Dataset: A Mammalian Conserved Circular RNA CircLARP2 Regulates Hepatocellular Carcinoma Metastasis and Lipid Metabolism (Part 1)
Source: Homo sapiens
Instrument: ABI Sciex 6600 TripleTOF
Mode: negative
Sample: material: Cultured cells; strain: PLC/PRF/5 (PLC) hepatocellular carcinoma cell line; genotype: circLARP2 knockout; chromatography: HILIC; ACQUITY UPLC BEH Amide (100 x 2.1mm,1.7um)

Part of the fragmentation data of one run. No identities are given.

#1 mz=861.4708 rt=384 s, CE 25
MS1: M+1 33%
MAJOR (above 10% of base peak): m/z 112.9852 / 137.3277 / 149.4936 / 215.9132 / 225.5753 / 255.5838 / 351.2543

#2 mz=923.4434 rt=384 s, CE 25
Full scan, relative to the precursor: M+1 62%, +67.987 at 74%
MAJOR (above 10% of base peak): m/z 163.9370 / 217.9385 / 310.0559 / 331.0220 / 347.1125 / 413.2254 / 418.0074 / 587.5159 / 651.4937

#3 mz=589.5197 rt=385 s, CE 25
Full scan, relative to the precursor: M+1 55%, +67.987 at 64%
MAJOR (above 10% of base peak): m/z 112.9849 / 283.2653 / 589.5200
MINOR (below 10%): m/z 77.9846 / 100.0204 / 208.2002 / 419.7505 / 502.5572

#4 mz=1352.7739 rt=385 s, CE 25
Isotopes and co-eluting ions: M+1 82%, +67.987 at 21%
MAJOR (above 10% of base peak): m/z 87.0079 / 89.0239 / 113.0237 / 145.8873 / 290.0893 / 613.3326 / 677.1005 / 1050.0010 / 1061.6718 / 1352.7734
MINOR (below 10%): m/z 82.8787 / 240.0931 / 275.2155 / 296.2169 / 336.9695 / 353.8302

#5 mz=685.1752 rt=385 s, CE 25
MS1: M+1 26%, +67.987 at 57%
MAJOR (above 10% of base peak): m/z 102.0334 / 174.9557 / 242.9432 / 281.6897 / 301.9022 / 413.2238 / 481.2116

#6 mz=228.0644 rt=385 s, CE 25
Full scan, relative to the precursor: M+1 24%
MAJOR (above 10% of base peak): m/z 78.9583 / 92.9272 / 125.8983 / 131.9841 / 143.9091 / 158.9787 / 159.9795 / 160.9757 / 168.0427
MINOR (below 10%): m/z 166.0502

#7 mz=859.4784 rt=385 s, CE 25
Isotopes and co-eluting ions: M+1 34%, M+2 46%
MAJOR (above 10% of base peak): m/z 186.8317 / 253.2176 / 287.0390 / 327.2340 / 791.4919

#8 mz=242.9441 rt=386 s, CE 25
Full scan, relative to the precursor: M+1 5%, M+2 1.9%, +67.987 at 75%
MAJOR (above 10% of base peak): m/z 146.9608 / 174.9559
MINOR (below 10%): m/z 148.9563

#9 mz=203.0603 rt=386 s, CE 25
MAJOR (above 10% of base peak): m/z 161.0129 / 203.0603
MINOR (below 10%): m/z 114.9379 / 116.9280 / 118.9656 / 156.9555 / 156.9992 / 158.9273 / 158.9977 / 160.8914 / 175.0655 / 184.9500 / 201.0457

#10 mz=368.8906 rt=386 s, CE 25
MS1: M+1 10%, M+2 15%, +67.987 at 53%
MAJOR (above 10% of base peak): m/z 164.9270 / 174.9563 / 214.1092 / 232.9147
MINOR (below 10%): m/z 301.9088

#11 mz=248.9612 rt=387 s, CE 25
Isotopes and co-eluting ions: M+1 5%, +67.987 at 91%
MAJOR (above 10% of base peak): m/z 112.9849
MINOR (below 10%): m/z 136.9320 / 180.9119 / 180.9233 / 180.9729

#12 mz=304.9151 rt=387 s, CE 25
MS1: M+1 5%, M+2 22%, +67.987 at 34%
MAJOR (above 10% of base peak): m/z 146.9607 / 174.9559
MINOR (below 10%): m/z 248.9249 / 276.9202 / 304.9152
